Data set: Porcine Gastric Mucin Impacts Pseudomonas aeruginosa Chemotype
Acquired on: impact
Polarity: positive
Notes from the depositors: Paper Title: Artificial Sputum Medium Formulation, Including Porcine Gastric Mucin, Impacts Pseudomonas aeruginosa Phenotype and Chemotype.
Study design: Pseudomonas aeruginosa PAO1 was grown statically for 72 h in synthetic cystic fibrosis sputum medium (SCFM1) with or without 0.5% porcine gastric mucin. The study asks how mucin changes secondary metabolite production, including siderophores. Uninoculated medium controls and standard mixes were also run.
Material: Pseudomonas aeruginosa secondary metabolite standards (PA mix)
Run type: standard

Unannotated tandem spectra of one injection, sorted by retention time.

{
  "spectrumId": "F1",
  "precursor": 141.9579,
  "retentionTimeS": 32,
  "m_z": [58.9857,63.9963,70.9558,79.0210,81.0160,97.9932,105.9821,106.9978,116.9093,134.9183],
  "rel_int": [12,23,11,100,24,26,12,13,27,52]
}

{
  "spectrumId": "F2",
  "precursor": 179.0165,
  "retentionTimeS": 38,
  "m_z": [58.9873,67.9924,76.9960,98.9903,101.0020,116.9096,133.9086,134.9187,139.0013,149.9413],
  "rel_int": [17,8,10,7,100,14,6,22,6,6]
}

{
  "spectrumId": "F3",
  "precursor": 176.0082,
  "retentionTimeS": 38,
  "m_z": [58.9860,72.9897,97.9935,100.0034,101.0021,106.9984,116.0037,137.0019,139.0011,146.0051],
  "rel_int": [22,9,64,9,100,16,11,13,6,4]
}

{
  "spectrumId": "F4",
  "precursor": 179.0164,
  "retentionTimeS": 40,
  "m_z": [58.9862,62.9886,68.9898,72.9360,79.0204,97.9945,101.0024,105.9820,116.9073,134.9185],
  "rel_int": [14,7,4,5,8,13,100,10,16,20]
}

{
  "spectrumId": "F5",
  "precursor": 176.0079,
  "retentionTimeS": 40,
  "m_z": [58.9862,72.9897,97.9933,101.0016,106.9994,120.9875,134.9165,136.9998,139.0132,146.0073],
  "rel_int": [21,8,51,100,18,4,4,11,7,6]
}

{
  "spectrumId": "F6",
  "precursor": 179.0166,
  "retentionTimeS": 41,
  "m_z": [58.9854,67.9918,97.9942,101.0018,102.9969,108.0021,114.9122,132.9247,134.9201,150.9618],
  "rel_int": [23,7,6,100,8,4,5,5,14,4]
}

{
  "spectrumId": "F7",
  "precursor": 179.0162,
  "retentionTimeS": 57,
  "m_z": [58.9861,81.9587,97.9688,101.0024,102.9971,110.0072,121.0896,134.9187,149.9385],
  "rel_int": [18,5,8,100,6,4,5,14,4]
}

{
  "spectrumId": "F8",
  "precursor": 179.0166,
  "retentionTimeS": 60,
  "m_z": [56.9402,62.9901,101.0022,105.9651,108.9892,116.9071,121.0636,134.9203],
  "rel_int": [7,7,100,5,5,7,6,30]
}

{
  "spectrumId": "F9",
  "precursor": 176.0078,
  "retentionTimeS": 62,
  "m_z": [58.9858,62.9922,72.9897,97.9939,101.0022,103.0060,106.9918,116.9065,136.9237,141.9688],
  "rel_int": [12,6,7,8,100,6,6,4,6,5]
}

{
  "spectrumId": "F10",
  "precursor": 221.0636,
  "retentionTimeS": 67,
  "m_z": [79.0193,97.9670,101.0023,116.9078,119.9315,132.9401,134.9545,143.0494,149.9396,179.0618],
  "rel_int": [23,25,39,25,12,17,100,86,14,21]
}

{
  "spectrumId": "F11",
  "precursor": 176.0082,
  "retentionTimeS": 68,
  "m_z": [58.9856,72.9914,97.9932,101.0019,106.9999,116.0065,121.0670,134.9210,137.0003,146.0075],
  "rel_int": [11,6,29,100,22,5,8,7,12,4]
}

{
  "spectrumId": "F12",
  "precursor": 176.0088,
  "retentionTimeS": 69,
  "m_z": [58.9854,72.9907,89.9806,97.9931,101.0018,102.9991,114.9875,134.9202,137.0005,138.0074],
  "rel_int": [14,6,4,25,100,7,2,4,4,3]
}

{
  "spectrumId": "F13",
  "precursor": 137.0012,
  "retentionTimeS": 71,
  "m_z": [61.0094,63.9971,79.0198,81.0145,87.9081,104.9291,114.9725,116.9676,121.0878,134.9154],
  "rel_int": [13,15,100,11,3,3,3,3,3,3]
}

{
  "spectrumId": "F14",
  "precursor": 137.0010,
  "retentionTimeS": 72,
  "m_z": [61.0096,63.9966,79.0201,80.0230,86.9917,93.0434,105.0676,116.9064,119.0369,131.9336],
  "rel_int": [5,28,100,8,5,2,2,2,3,3]
}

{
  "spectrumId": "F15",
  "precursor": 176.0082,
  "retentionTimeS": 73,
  "m_z": [58.9855,72.9888,76.9974,97.9933,101.0019,106.9978,116.0032,134.9183,137.0011,149.9414],
  "rel_int": [10,7,3,39,100,11,6,5,9,3]
}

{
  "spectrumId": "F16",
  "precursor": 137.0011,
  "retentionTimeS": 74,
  "m_z": [58.9885,61.0083,63.9969,67.9984,79.0200,81.0165,120.9613,134.9178],
  "rel_int": [3,6,25,3,100,8,2,6]
}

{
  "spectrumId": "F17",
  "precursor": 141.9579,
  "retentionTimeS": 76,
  "m_z": [62.0178,63.9971,79.0203,80.0234,81.0141,84.9573,101.0053,114.9843,116.9078,134.9167],
  "rel_int": [3,13,100,5,12,8,5,3,5,5]
}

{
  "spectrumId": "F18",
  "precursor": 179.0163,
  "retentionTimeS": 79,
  "m_z": [67.9918,72.9891,85.0463,97.9685,101.0016,102.9991,121.0694,138.9482],
  "rel_int": [5,13,6,13,100,8,9,6]
}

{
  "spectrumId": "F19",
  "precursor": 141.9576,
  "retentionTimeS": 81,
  "m_z": [58.9853,63.9962,79.0199,81.0151,97.9932,100.9378,116.9082,134.9198],
  "rel_int": [7,12,100,8,11,3,3,9]
}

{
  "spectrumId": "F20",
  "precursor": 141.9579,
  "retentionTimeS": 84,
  "m_z": [58.9863,63.9970,79.0207,81.0158,84.9345,97.9692,100.9362,101.9278,116.9086,134.9180],
  "rel_int": [11,20,100,12,4,4,4,6,10,4]
}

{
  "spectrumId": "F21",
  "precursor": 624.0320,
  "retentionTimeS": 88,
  "m_z": [393.9702,475.9922,477.9881,540.0047,558.0172,622.0291,624.0313],
  "rel_int": [3,2,5,10,4,100,2]
}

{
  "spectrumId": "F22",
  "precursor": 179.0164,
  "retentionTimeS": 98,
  "m_z": [55.9306,63.9970,86.0582,97.9689,101.0021,107.0473,134.9177],
  "rel_int": [5,6,7,14,100,6,4]
}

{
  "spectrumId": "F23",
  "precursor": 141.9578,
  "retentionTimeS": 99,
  "m_z": [58.9868,61.0104,64.0004,79.0199,81.0166,84.9578,89.9987,96.0328,116.9088,127.0259],
  "rel_int": [5,8,13,100,8,11,4,3,5,3]
}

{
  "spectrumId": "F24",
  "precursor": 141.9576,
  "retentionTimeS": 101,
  "m_z": [58.9862,63.9964,70.9400,79.0200,81.0150,86.0057,101.0012,113.0093,120.9615,134.9179],
  "rel_int": [12,11,3,100,14,4,3,4,3,5]
}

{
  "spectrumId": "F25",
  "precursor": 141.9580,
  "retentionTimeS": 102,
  "m_z": [58.9866,61.0079,63.9961,79.0204,81.0160,84.9608,102.9487,116.0019,134.9235],
  "rel_int": [9,8,13,100,17,7,4,10,4]
}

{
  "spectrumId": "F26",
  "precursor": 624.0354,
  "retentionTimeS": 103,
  "m_z": [393.9691,475.9908,477.9898,540.0057,558.0160,622.0289,624.0336],
  "rel_int": [2,2,5,11,4,100,2]
}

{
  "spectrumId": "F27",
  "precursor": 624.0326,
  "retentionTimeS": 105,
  "m_z": [393.9688,477.9873,540.0064,558.0170,622.0291,624.0329],
  "rel_int": [2,4,11,3,100,2]
}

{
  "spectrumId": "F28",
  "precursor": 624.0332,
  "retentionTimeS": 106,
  "m_z": [393.9709,475.9907,477.9867,540.0070,558.0115,622.0286],
  "rel_int": [2,3,5,12,3,100]
}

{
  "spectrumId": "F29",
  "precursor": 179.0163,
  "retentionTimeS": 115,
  "m_z": [58.9851,101.0016,102.9965,122.9910,149.9465],
  "rel_int": [7,100,15,11,6]
}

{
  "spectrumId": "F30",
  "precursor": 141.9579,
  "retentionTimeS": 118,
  "m_z": [63.9960,79.0200,81.0167,84.0431,84.9926,97.9922,101.0011,120.9892],
  "rel_int": [23,100,14,5,5,10,6,4]
}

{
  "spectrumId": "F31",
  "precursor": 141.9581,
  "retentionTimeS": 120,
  "m_z": [61.0109,63.9958,79.0200,97.9943,101.0041,110.9238,118.9992,121.1069,132.9411,138.0870],
  "rel_int": [13,31,100,5,5,4,4,6,4,5]
}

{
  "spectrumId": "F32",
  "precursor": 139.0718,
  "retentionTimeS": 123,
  "m_z": [58.9849,61.0389,63.9966,79.0200,81.0150,112.9569,121.0515,136.1107],
  "rel_int": [2,2,10,100,15,3,2,3]
}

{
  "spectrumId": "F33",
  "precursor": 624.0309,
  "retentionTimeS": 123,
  "m_z": [393.9716,455.9865,475.9917,477.9877,540.0051,558.0198,622.0287,624.0369],
  "rel_int": [2,3,3,4,11,3,100,3]
}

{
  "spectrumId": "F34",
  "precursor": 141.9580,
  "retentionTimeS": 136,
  "m_z": [63.9971,79.0202,81.0156,90.9870,93.0450,97.9906,101.0015,113.9870,128.9443,134.9178],
  "rel_int": [8,100,11,5,6,7,8,4,4,6]
}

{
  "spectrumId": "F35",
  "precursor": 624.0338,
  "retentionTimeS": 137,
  "m_z": [393.9712,455.9865,475.9922,477.9889,540.0066,558.0143,622.0291,624.0311],
  "rel_int": [2,2,3,4,10,3,100,2]
}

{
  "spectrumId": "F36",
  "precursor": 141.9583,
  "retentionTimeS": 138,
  "m_z": [63.9969,79.0203,80.0226,81.0164,86.9939,93.0724,97.9936,110.9741,121.0254,134.9161],
  "rel_int": [10,100,9,6,6,6,10,9,5,5]
}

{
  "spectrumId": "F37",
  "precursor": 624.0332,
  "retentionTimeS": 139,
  "m_z": [475.9950,477.9876,540.0048,558.0128,622.0282,624.0309],
  "rel_int": [2,4,10,3,100,3]
}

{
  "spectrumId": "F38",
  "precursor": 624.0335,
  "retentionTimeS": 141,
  "m_z": [393.9683,477.9874,540.0059,558.0143,622.0284,624.0331],
  "rel_int": [2,5,11,4,100,3]
}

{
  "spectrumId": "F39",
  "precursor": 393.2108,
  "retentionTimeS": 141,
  "m_z": [135.1227,138.0589,149.0232,150.0256,180.9615,225.0508,265.0880,295.1854,391.3025,393.2088],
  "rel_int": [7,5,14,6,5,6,6,5,6,100]
}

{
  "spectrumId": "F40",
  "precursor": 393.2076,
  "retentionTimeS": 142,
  "m_z": [79.0525,97.9905,149.0233,162.9730,194.1278,207.8553,309.1477,329.1812,334.1535,393.2081],
  "rel_int": [4,4,10,5,5,4,6,4,4,100]
}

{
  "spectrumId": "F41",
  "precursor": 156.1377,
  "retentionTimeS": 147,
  "m_z": [61.0078,63.9965,79.0198,82.0179,89.9016,108.0790,144.9781],
  "rel_int": [12,54,100,6,6,5,5]
}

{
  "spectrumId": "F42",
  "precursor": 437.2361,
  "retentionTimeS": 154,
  "m_z": [58.9596,121.0652,136.9724,152.9465,179.1073,200.9756,219.0857,319.1922,321.2122,437.2346],
  "rel_int": [8,9,12,13,7,7,7,24,10,100]
}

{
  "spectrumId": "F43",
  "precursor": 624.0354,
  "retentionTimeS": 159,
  "m_z": [393.9699,455.9859,475.9899,477.9886,540.0058,558.0173,622.0288],
  "rel_int": [2,2,2,4,11,3,100]
}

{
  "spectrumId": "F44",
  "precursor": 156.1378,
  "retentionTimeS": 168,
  "m_z": [61.0087,62.9897,63.9963,73.9342,79.0197,81.0149,88.9844,109.0814,137.0692],
  "rel_int": [11,11,37,5,100,7,5,5,4]
}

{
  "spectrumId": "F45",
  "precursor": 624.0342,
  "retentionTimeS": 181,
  "m_z": [393.9703,455.9876,475.9935,477.9906,540.0051,558.0157,622.0291,624.0319],
  "rel_int": [2,2,3,3,10,4,100,2]
}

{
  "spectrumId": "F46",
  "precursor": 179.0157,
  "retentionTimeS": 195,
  "m_z": [97.9937,99.9911,101.0023,106.9985,121.1069,137.0006,140.1068,141.9577,150.9486,162.1238],
  "rel_int": [25,4,100,10,5,5,4,12,4,5]
}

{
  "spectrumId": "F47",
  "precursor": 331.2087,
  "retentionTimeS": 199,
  "m_z": [101.9494,134.9570,136.9739,157.0139,178.9065,179.9594,210.8784,213.1473,291.0938,331.2091],
  "rel_int": [12,21,6,7,7,12,8,10,6,100]
}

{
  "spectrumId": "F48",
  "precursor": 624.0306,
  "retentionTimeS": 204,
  "m_z": [393.9690,475.9924,477.9882,540.0060,558.0141,622.0294,624.0342],
  "rel_int": [2,3,4,11,5,100,3]
}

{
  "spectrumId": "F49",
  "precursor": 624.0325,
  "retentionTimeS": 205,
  "m_z": [393.9699,475.9913,477.9879,540.0052,558.0143,622.0290,624.0316],
  "rel_int": [2,2,3,11,3,100,2]
}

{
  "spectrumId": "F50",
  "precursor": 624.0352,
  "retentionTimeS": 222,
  "m_z": [393.9680,475.9917,477.9883,540.0062,558.0140,622.0298],
  "rel_int": [2,2,4,11,4,100]
}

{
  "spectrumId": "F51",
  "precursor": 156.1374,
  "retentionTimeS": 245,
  "m_z": [61.0083,63.9964,79.0200,101.9827],
  "rel_int": [24,56,100,5]
}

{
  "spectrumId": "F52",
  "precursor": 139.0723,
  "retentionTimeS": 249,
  "m_z": [63.9961,79.0193,80.0466,130.9415],
  "rel_int": [48,100,12,5]
}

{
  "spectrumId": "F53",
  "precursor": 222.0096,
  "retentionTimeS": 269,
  "m_z": [84.9588,125.0360,128.0458,152.0490,153.0415,179.0597,180.0616,207.0550],
  "rel_int": [7,4,4,14,11,100,13,23]
}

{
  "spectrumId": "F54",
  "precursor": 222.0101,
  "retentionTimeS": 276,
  "m_z": [70.9596,84.9588,115.0128,128.0476,145.0994,152.0487,179.0594,207.0557],
  "rel_int": [3,6,2,6,2,28,100,13]
}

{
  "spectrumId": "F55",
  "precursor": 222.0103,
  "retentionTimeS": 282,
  "m_z": [84.9590,93.0677,120.9891,128.0469,134.9538,140.9606,153.0426,179.0594,207.0555,208.0590],
  "rel_int": [5,2,2,3,3,3,10,100,15,4]
}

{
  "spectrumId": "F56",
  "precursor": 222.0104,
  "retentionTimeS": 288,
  "m_z": [84.9595,102.0323,119.9301,128.0965,130.0638,132.9722,152.0482,179.0597,191.0020,207.0542],
  "rel_int": [8,3,2,2,2,3,16,100,4,36]
}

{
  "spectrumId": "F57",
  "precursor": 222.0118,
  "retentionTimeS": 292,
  "m_z": [84.9591,102.0323,128.0554,129.0453,130.0375,152.0473,162.9773,179.0595,191.0009,207.0529],
  "rel_int": [8,4,3,5,4,15,5,100,8,21]
}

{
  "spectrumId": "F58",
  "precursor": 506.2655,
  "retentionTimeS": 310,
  "m_z": [225.1028,244.1689,251.0808,252.0838,260.1638,352.1308,353.1370,379.2354,406.2153],
  "rel_int": [2,10,100,18,10,19,4,12,3]
}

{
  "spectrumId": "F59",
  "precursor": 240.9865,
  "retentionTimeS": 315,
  "m_z": [84.9589,117.0588,130.0656,158.0594,159.0668,160.0722,172.0745],
  "rel_int": [4,2,5,2,100,3,34]
}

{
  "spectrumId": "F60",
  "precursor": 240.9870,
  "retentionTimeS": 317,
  "m_z": [79.0204,84.9583,101.9465,116.9678,120.0464,130.0632,159.0672,172.0746,205.0237],
  "rel_int": [2,4,5,2,4,8,100,35,2]
}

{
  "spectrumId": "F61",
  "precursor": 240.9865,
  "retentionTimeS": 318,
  "m_z": [84.9573,100.9379,120.0436,130.0636,132.9631,159.0673,172.0748,188.1044],
  "rel_int": [6,2,3,7,2,100,24,2]
}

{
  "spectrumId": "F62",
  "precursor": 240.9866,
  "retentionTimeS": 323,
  "m_z": [84.9586,105.0320,123.0444,138.0647,143.9906,158.0600,159.0678,165.0496,172.0765,200.9844],
  "rel_int": [11,5,10,4,3,12,100,4,16,3]
}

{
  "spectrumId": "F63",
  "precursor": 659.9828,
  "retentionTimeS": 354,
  "m_z": [97.9927,136.9753,162.0540,247.9684,285.0853,427.8197,437.1945,515.1413,551.0167,657.3638],
  "rel_int": [8,11,9,7,12,8,100,7,7,7]
}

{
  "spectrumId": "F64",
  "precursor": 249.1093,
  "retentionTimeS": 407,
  "m_z": [97.9924,133.9657,137.0576,152.9445,165.0617,168.9159,193.0074,193.1218,194.1249,202.1023],
  "rel_int": [7,7,7,7,4,13,4,100,11,4]
}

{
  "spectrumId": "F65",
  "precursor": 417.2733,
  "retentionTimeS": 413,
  "m_z": [102.0537,162.0580,170.9976,189.0140,208.9759,225.1196,260.1627,297.2769,319.1982,417.2786],
  "rel_int": [85,6,5,5,5,5,100,14,8,6]
}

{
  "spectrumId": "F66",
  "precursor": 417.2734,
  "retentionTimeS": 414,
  "m_z": [102.0533,152.9437,189.9652,214.8768,260.1631,261.1659,295.1967,299.1932,321.1085,343.1030],
  "rel_int": [91,9,7,7,100,17,22,7,6,6]
}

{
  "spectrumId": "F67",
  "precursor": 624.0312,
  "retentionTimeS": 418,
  "m_z": [393.9703,413.9740,455.9835,475.9906,477.9878,540.0055,541.0119,558.0179,622.0297],
  "rel_int": [3,3,3,2,5,11,2,4,100]
}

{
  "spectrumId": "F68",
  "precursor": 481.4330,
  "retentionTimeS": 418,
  "m_z": [136.9710,182.1874,199.2152,280.2593,308.2961,351.1344,407.3988,422.1282,479.0966,481.4374],
  "rel_int": [10,24,11,16,9,11,100,8,13,50]
}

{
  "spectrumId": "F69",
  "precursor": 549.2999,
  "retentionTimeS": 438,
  "m_z": [104.9902,215.1024,233.1118,379.1702,549.2994],
  "rel_int": [8,2,10,100,15]
}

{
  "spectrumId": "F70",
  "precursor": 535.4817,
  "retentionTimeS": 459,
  "m_z": [97.0648,182.1907,205.0176,252.1459,334.3131,365.1453,371.1651,389.1829,461.4475,535.4817],
  "rel_int": [6,18,6,6,24,11,8,7,100,97]
}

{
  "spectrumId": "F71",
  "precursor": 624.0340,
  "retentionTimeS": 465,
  "m_z": [455.9863,477.9893,540.0046,558.0150,622.0291,624.0378],
  "rel_int": [2,3,11,3,100,2]
}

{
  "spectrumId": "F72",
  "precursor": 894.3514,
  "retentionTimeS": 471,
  "m_z": [105.0696,123.1196,313.2791,349.0062,376.0496,378.0489,890.3481,891.3511,892.3480,894.3472],
  "rel_int": [3,2,2,3,11,4,22,31,60,100]
}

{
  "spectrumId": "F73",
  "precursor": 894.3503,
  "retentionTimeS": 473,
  "m_z": [292.7860,349.0038,374.0454,376.0536,378.0620,430.1115,736.3431,891.3479,892.3510,894.3501],
  "rel_int": [6,9,7,7,9,7,6,36,87,100]
}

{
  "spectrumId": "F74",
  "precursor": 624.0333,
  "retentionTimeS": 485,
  "m_z": [455.9845,475.9917,477.9893,540.0068,558.0164,622.0291],
  "rel_int": [2,2,5,11,4,100]
}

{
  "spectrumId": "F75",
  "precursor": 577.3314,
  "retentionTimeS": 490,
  "m_z": [73.0274,188.0979,219.0858,233.1083,257.2502,311.1195,379.1689,407.2055,575.4020,577.3340],
  "rel_int": [5,5,5,22,5,5,100,17,9,17]
}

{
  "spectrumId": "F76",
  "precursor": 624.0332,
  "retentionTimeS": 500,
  "m_z": [393.9707,455.9875,475.9909,477.9867,540.0060,558.0165,622.0286],
  "rel_int": [3,2,2,5,11,3,100]
}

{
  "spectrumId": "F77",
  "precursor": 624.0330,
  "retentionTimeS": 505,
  "m_z": [393.9706,455.9858,477.9893,540.0038,541.0085,558.0154,622.0290],
  "rel_int": [3,3,3,12,2,5,100]
}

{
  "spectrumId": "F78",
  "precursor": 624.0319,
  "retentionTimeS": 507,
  "m_z": [393.9702,415.9725,475.9912,477.9885,540.0068,558.0178,622.0291,624.0345],
  "rel_int": [3,2,3,4,11,3,100,3]
}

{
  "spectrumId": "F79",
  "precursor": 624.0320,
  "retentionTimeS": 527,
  "m_z": [393.9712,477.9891,540.0062,558.0150,622.0290],
  "rel_int": [2,4,11,4,100]
}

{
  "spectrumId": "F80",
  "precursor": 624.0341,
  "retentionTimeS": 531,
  "m_z": [393.9676,455.9854,475.9933,477.9876,540.0060,558.0134,622.0280],
  "rel_int": [2,2,3,6,12,4,100]
}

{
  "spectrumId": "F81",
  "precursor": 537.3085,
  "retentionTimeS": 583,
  "m_z": [81.0287,281.2909,282.2788,283.2805,284.8148,299.3066,363.7886,408.7889,479.2665,537.3093],
  "rel_int": [13,10,100,13,7,14,10,14,45,72]
}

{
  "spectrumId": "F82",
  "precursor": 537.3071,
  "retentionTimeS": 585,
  "m_z": [97.1012,281.2925,282.2806,283.2820,299.3094,318.7927,363.7860,419.2288,479.2659,537.3069],
  "rel_int": [15,39,100,11,19,22,16,15,62,52]
}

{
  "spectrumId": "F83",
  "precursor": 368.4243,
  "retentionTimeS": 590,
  "m_z": [85.0993,102.0896,151.1130,164.1066,184.0342,185.0426,262.0748,294.0517,324.3279,368.4250],
  "rel_int": [2,1,1,1,4,5,2,15,4,100]
}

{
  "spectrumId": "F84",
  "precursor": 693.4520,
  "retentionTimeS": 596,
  "m_z": [116.0504,125.0954,309.2772,311.2892,399.2308,437.2165,505.3535,591.3613,691.4987,693.4530],
  "rel_int": [6,9,7,11,6,8,32,7,10,100]
}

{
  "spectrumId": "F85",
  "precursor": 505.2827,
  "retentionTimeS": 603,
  "m_z": [89.0592,116.1039,177.1077,254.2461,261.1872,282.2853,324.3212,501.3659,503.4571,505.2821],
  "rel_int": [9,20,8,9,8,11,12,12,9,100]
}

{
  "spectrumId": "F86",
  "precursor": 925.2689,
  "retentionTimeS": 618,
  "m_z": [147.0640,221.0847,223.0630,266.9983,281.0504,341.0176,355.0701,371.1008,429.0880,431.0886],
  "rel_int": [11,11,21,25,41,52,100,48,40,15]
}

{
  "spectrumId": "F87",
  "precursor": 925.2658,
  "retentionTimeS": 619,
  "m_z": [147.0651,223.0627,266.9991,281.0499,297.0807,341.0170,355.0700,371.1011,429.0866,445.1176],
  "rel_int": [14,16,26,41,9,39,100,32,38,14]
}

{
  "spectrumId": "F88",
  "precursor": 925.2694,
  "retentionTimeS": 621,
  "m_z": [223.0634,266.9992,281.0501,341.0171,355.0688,358.0644,371.1004,415.0377,429.0881,445.1188],
  "rel_int": [21,23,33,31,100,7,37,6,27,13]
}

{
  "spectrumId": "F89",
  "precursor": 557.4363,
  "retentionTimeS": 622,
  "m_z": [100.0726,133.0837,166.0889,369.0695,473.2805,478.0786,553.6370,554.3720,555.1273,557.4375],
  "rel_int": [3,4,3,5,3,3,4,5,21,100]
}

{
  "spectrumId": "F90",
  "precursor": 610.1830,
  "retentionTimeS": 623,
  "m_z": [147.0641,221.0838,266.9980,281.0492,282.0499,310.3101,355.0695,356.0704,400.9851,415.0329],
  "rel_int": [24,56,37,45,11,15,100,30,22,11]
}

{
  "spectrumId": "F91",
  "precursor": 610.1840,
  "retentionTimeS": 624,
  "m_z": [73.0447,147.0648,221.0840,222.0834,266.9977,281.0510,355.0690,356.0703,357.0673,400.9848],
  "rel_int": [14,28,57,14,51,61,100,46,28,17]
}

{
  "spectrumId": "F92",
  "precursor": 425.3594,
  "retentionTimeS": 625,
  "m_z": [109.1012,153.0957,169.1214,184.8924,221.1562,353.1810,380.4282,421.3195,422.4317,425.3604],
  "rel_int": [4,4,4,4,5,4,6,3,4,100]
}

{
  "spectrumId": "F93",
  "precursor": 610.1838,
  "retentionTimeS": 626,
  "m_z": [147.0654,221.0840,266.9984,281.0512,282.0517,355.0700,356.0699,357.0680,400.9847,415.0361],
  "rel_int": [28,52,36,39,11,100,34,22,18,12]
}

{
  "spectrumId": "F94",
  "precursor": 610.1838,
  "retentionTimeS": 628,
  "m_z": [147.0651,221.0837,266.9987,267.9991,281.0510,282.0517,355.0699,356.0701,357.0685,400.9841],
  "rel_int": [28,53,42,10,41,11,100,35,19,18]
}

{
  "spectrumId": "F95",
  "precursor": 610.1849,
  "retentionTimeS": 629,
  "m_z": [73.0459,147.0657,221.0842,266.9996,281.0515,282.0522,355.0705,356.0707,357.0682,400.9857],
  "rel_int": [17,36,55,54,47,13,100,30,17,21]
}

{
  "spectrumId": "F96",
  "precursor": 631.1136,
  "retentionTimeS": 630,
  "m_z": [88.1120,102.1279,223.0614,266.9973,356.0600,627.5482,628.5806,629.3622,629.5355,631.1110],
  "rel_int": [3,3,4,4,3,4,4,6,4,100]
}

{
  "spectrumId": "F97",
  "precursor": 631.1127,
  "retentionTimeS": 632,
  "m_z": [85.0973,118.1219,173.1539,205.1459,289.2336,479.0465,504.3692,553.9630,629.3883,631.1138],
  "rel_int": [2,3,3,3,3,3,3,3,8,100]
}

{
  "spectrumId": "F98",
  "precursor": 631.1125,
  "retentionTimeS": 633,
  "m_z": [116.1437,157.1519,209.1216,265.1630,270.2341,628.4138,628.5767,629.3671,629.5870,631.1112],
  "rel_int": [5,4,4,4,4,8,4,20,6,100]
}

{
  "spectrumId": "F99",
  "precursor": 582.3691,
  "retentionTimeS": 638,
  "m_z": [327.0782,397.1550,398.1595,467.2350,468.2379,537.3130,538.3156,539.3185,578.6613,579.6645],
  "rel_int": [27,39,9,53,20,100,28,6,4,4]
}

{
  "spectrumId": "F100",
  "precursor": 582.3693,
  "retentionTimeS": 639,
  "m_z": [282.2757,327.0773,328.0846,397.1562,398.1578,467.2354,468.2347,537.3134,538.3159,578.6602],
  "rel_int": [8,25,8,43,9,48,18,100,39,11]
}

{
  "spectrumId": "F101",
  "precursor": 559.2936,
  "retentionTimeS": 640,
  "m_z": [282.2783,299.3084,310.3091,327.3328,478.0838,556.1282,556.5821,557.1268,557.4389,559.2946],
  "rel_int": [35,8,13,5,5,14,6,5,24,100]
}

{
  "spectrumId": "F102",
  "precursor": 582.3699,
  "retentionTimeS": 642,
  "m_z": [282.2741,299.3066,327.0802,397.1564,399.1584,467.2341,537.3141,578.6585,579.6634,580.5818],
  "rel_int": [14,12,16,42,8,66,100,22,15,14]
}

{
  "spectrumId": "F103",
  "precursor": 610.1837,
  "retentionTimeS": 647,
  "m_z": [147.0639,221.0829,223.0796,266.9989,281.0510,310.3086,355.0692,356.0708,357.0685,400.9874],
  "rel_int": [30,54,14,49,44,18,100,31,24,16]
}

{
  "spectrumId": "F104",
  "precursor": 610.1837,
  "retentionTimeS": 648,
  "m_z": [147.0649,221.0826,266.9990,268.0006,281.0502,282.0514,310.3100,355.0696,400.9789,415.0354],
  "rel_int": [44,60,45,16,50,17,13,100,17,12]
}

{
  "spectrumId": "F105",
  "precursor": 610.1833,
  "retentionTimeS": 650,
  "m_z": [147.0659,221.0833,266.9991,281.0507,282.0516,310.3142,355.0690,400.9832,401.9869,415.0388],
  "rel_int": [47,56,45,29,17,9,100,32,8,9]
}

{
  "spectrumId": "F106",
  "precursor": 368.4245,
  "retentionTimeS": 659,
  "m_z": [153.0729,185.0419,186.0484,217.0117,262.0841,283.2649,294.0526,324.3263,325.3288,368.4252],
  "rel_int": [3,29,5,3,7,3,51,8,3,100]
}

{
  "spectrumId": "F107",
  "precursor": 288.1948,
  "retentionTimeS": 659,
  "m_z": [147.0648,175.0632,186.0539,188.0682,200.0697,202.0836,216.0074,284.3311,286.1779,288.1956],
  "rel_int": [9,100,44,17,7,4,3,6,24,85]
}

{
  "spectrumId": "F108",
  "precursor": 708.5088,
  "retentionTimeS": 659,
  "m_z": [439.2012,495.2649,551.3276,552.3303,607.3909,608.3962,663.4510,664.4539,665.4580,705.6341],
  "rel_int": [26,100,96,32,93,42,93,62,15,7]
}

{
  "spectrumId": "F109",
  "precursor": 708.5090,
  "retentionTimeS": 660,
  "m_z": [439.2041,495.2667,496.2701,551.3303,607.3904,608.3970,663.4515,665.4611,705.3782,706.4868],
  "rel_int": [23,100,32,95,88,33,94,15,5,5]
}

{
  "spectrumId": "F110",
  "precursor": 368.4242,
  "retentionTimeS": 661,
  "m_z": [80.9472,152.0623,184.0349,185.0402,217.0144,262.0789,283.2639,294.0532,325.3343,368.4250],
  "rel_int": [3,2,2,30,4,11,4,45,4,100]
}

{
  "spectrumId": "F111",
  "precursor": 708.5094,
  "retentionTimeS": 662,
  "m_z": [327.0799,439.2056,495.2663,551.3286,552.3303,607.3907,608.3918,609.4000,663.4554,665.4573],
  "rel_int": [2,13,78,100,30,80,36,10,71,6]
}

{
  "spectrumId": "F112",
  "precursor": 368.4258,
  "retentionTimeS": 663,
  "m_z": [102.1290,184.0333,185.0421,217.0127,229.0987,262.0827,284.2918,294.0537,324.3278,368.4245],
  "rel_int": [4,2,33,4,2,10,3,51,8,100]
}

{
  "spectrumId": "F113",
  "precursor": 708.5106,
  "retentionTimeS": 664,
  "m_z": [439.2040,495.2650,496.2672,551.3282,552.3308,607.3907,608.3935,663.4541,664.4548,665.4563],
  "rel_int": [18,86,32,100,34,85,32,78,38,12]
}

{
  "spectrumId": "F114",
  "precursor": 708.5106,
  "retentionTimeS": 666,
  "m_z": [383.1405,439.2039,495.2660,496.2683,551.3295,552.3323,553.3369,607.3903,609.3973,663.4539],
  "rel_int": [5,18,99,28,100,40,6,90,8,89]
}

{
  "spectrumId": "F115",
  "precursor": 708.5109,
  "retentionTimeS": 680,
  "m_z": [299.0237,383.1440,439.2033,495.2656,551.3278,607.3913,609.3909,663.4576,667.2327,669.2304],
  "rel_int": [10,11,20,100,85,77,14,57,19,22]
}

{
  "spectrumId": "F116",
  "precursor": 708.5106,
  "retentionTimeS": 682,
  "m_z": [181.0808,439.1996,495.2651,551.3270,607.3887,663.4542,667.2402,705.3708,705.6379,706.4778],
  "rel_int": [9,25,96,82,100,71,22,11,6,15]
}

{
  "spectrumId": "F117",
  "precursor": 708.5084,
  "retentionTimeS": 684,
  "m_z": [103.0143,439.2012,440.2005,495.2661,551.3290,607.3897,650.4291,663.4479,667.2358,706.3867],
  "rel_int": [6,24,7,94,100,69,7,80,13,7]
}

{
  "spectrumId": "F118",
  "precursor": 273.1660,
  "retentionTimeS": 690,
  "m_z": [125.1254,146.0628,212.2329,230.1385,233.1346,254.2545,256.2590,270.3142,271.1558,273.1663],
  "rel_int": [5,6,5,9,5,7,8,9,7,100]
}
